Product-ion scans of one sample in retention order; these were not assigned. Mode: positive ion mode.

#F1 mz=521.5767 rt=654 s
mz,intensity
367.210,999
385.222,323
503.227,299
368.161,196
504.257,104
337.197,95
165.041,64
386.249,55
177.045,53
201.141,51
191.061,38
153.092,36
217.078,36
179.118,30
167.070,29
189.045,23
245.134,21

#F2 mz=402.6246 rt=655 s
mz,intensity
384.207,999
385.201,287
366.258,258
367.225,78
386.193,51
330.201,39
274.180,33
328.201,28
383.128,26
142.102,23

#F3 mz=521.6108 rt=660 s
mz,intensity
367.185,999
503.206,282
385.208,264
368.194,204
504.208,105
201.114,93
337.193,72
165.050,57
386.123,47
177.085,39
217.110,39
167.093,37
203.071,33
153.067,32
245.096,30
159.084,25
161.137,24
349.195,24

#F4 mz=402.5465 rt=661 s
mz,intensity
384.214,999
385.200,260
366.230,207
282.105,158
330.212,82
374.155,63
383.216,57
367.191,45
371.066,43
283.129,40
274.152,39
356.185,38
374.720,38
357.126,29
375.238,29
338.111,27
312.219,22
331.122,21

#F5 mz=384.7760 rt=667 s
mz,intensity
366.212,999
367.196,423
217.186,256
356.236,241
213.152,171
201.193,145
243.148,110
145.122,96
225.150,64
368.236,64
357.249,49
286.100,43
272.152,41
167.078,38
186.105,37
218.108,37
215.135,35
154.089,34

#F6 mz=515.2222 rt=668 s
mz,intensity
444.115,999
469.129,290
445.082,282
470.103,139
398.142,106
397.115,88
499.219,58
446.097,53
467.132,42
472.091,28
454.069,26
442.139,25
399.094,24
451.124,23
471.096,23
496.317,21
443.225,20

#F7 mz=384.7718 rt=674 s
mz,intensity
367.176,999
366.197,434
145.148,226
201.191,211
368.229,194
213.164,110
217.193,99
167.093,90
165.075,67
177.062,60
356.209,53
215.158,51
191.152,49
202.254,44
159.104,38
243.140,34
186.039,26
157.134,23

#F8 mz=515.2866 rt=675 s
mz,intensity
444.108,999
469.116,337
445.120,279
470.108,109
397.121,99
398.117,89
467.143,63
442.174,43
472.143,40
399.133,37
468.167,30
474.082,26
473.116,26
446.086,22
313.061,21

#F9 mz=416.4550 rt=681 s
mz,intensity
398.258,999
399.231,226
380.236,182
344.220,155
288.180,104
381.210,62
326.190,37
400.250,37
289.192,26
345.256,20

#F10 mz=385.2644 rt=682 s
mz,intensity
367.191,999
201.177,315
145.137,223
368.155,213
167.094,171
366.212,127
177.042,80
191.232,54
202.141,53
215.254,37
203.116,35
165.064,34
179.056,34
217.208,30
325.168,28
168.029,27
131.117,27
173.096,23

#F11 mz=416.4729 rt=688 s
mz,intensity
398.245,999
399.230,281
380.233,214
344.209,179
288.182,78
381.251,76
326.226,48
345.215,41
400.241,36
346.191,25
342.190,25
257.231,22

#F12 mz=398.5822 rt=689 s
mz,intensity
380.219,999
227.187,354
381.239,231
231.236,148
370.256,93
257.157,78
228.196,58
239.162,48
154.112,39
274.162,38
286.181,35
186.082,35
290.147,34
371.273,34
232.199,33
276.102,33
215.200,30
245.221,30

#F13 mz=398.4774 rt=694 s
mz,intensity
380.236,999
227.173,418
381.217,229
231.227,171
257.172,116
370.257,96
228.169,79
239.196,65
276.129,49
186.036,42
286.113,39
213.118,38
215.146,35
232.162,35
371.225,35
168.067,35
274.138,34
154.119,33

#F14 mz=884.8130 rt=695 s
mz,intensity
813.345,999
814.312,452
713.352,174
866.377,171
717.356,161
867.369,144
841.437,83
655.193,83
840.397,78
718.352,72
811.464,68
812.480,67
637.172,61
714.323,55
795.376,47
471.237,44
825.341,35
469.136,34

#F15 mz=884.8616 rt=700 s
mz,intensity
813.381,999
814.313,490
866.370,235
713.358,195
867.361,173
717.336,138
841.397,104
714.307,90
811.401,81
718.313,65
637.149,65
812.485,62
840.344,56
741.282,50
655.194,46
471.170,45
795.390,41
842.427,40

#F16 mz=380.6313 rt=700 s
mz,intensity
227.180,999
157.114,145
228.151,123
154.116,114
239.154,100
213.107,37
240.133,27
142.186,27
158.146,26
281.219,22

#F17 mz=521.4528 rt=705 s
mz,intensity
367.204,999
385.208,267
503.232,251
368.182,226
504.243,80
386.218,70
201.213,68
177.043,61
337.174,56
203.073,42
165.102,41
338.235,35
245.130,33
369.189,32
479.139,28
205.069,27
167.065,27
379.176,26

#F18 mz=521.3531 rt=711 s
mz,intensity
367.227,999
503.179,263
385.227,258
368.201,251
201.143,120
504.219,108
337.202,84
177.034,65
386.249,63
379.195,45
165.063,40
175.128,40
369.136,37
167.114,33
191.097,33
145.140,32
203.119,32
159.047,29

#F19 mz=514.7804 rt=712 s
mz,intensity
444.103,999
472.116,300
469.169,285
474.141,236
445.096,206
398.122,108
473.149,104
470.185,91
397.160,83
467.153,80
442.160,74
402.107,57
475.119,57
490.137,50
511.757,50
490.909,46
491.567,45
492.941,41

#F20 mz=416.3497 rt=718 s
mz,intensity
398.241,999
399.236,303
380.243,173
344.178,110
288.147,92
396.267,64
381.257,59
397.249,48
326.215,39
342.223,31
345.221,27

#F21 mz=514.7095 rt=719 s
mz,intensity
444.121,999
472.134,467
469.152,280
445.113,216
473.174,178
398.122,158
474.145,149
470.174,105
490.908,92
397.140,91
442.121,79
490.129,70
492.854,65
467.177,61
491.704,56
510.824,49
493.914,46
496.158,44

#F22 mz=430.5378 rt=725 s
mz,intensity
412.245,999
413.235,299
394.263,254
302.215,116
358.247,89
395.239,50
359.227,45
414.222,36
340.170,24
227.175,24

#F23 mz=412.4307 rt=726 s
mz,intensity
394.244,999
395.268,251
227.192,245
231.214,120
384.256,99
239.157,90
396.230,72
257.126,55
393.265,54
168.066,45
288.144,40
245.255,36
200.121,34
156.039,31
286.173,30
385.323,30
290.193,30
215.241,29

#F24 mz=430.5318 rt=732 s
mz,intensity
412.263,999
413.264,273
394.230,241
411.297,138
358.215,114
302.243,103
273.192,71
395.241,63
356.178,39
359.242,34
340.267,31
393.307,29
303.208,28
388.232,23
384.240,20

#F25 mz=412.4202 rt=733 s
mz,intensity
393.286,999
394.242,879
272.983,240
395.208,203
227.141,173
375.291,106
269.209,105
383.256,91
323.166,85
384.229,71
239.154,68
231.187,63
215.173,62
267.178,61
283.185,57
285.111,56
365.271,51
327.230,51

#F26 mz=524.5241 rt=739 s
mz,intensity
359.210,999
313.270,730
359.723,386
360.206,320
314.216,163
360.716,129
357.675,123
331.224,78
479.165,68
240.116,62
361.185,59
481.246,57
387.230,38
315.312,34
358.192,30
461.194,27
463.272,25
241.055,24

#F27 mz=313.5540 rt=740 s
mz,intensity
257.205,999
137.152,459
145.191,304
103.112,272
125.122,241
296.153,215
187.121,177
239.117,171
258.209,150
149.146,126
277.751,124
112.099,122
107.116,105
193.178,94
144.147,88
219.119,86
143.084,84
201.116,81

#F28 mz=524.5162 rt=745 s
mz,intensity
359.222,999
313.267,619
360.190,402
359.723,349
314.257,170
479.214,147
357.727,95
368.207,91
331.264,91
358.250,79
360.685,76
504.292,68
369.211,63
480.246,62
361.226,45
240.126,39
479.375,37
387.220,37

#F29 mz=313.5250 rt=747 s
mz,intensity
239.227,999
257.224,930
123.096,727
258.236,463
252.044,317
151.100,301
173.156,259
111.129,255
135.102,227
136.905,208
296.358,196
299.123,173
195.209,166
253.022,163
241.115,154
259.178,151
191.084,133
295.059,131

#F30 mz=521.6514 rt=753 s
mz,intensity
367.181,999
503.194,378
385.191,365
368.211,316
504.181,157
337.184,131
201.189,117
386.179,93
165.099,79
203.036,58
505.222,57
369.220,55
177.062,48
189.117,48
167.067,45
379.247,43
217.014,41
145.123,37

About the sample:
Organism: Fungi
Mass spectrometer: amaZon X
Preparation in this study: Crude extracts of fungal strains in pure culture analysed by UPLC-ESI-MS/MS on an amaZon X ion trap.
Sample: method: UPLC-ESI-MS/MS, amaZon X; material: crude extract of pure fungal culture; setting: root endosphere isolate
Project: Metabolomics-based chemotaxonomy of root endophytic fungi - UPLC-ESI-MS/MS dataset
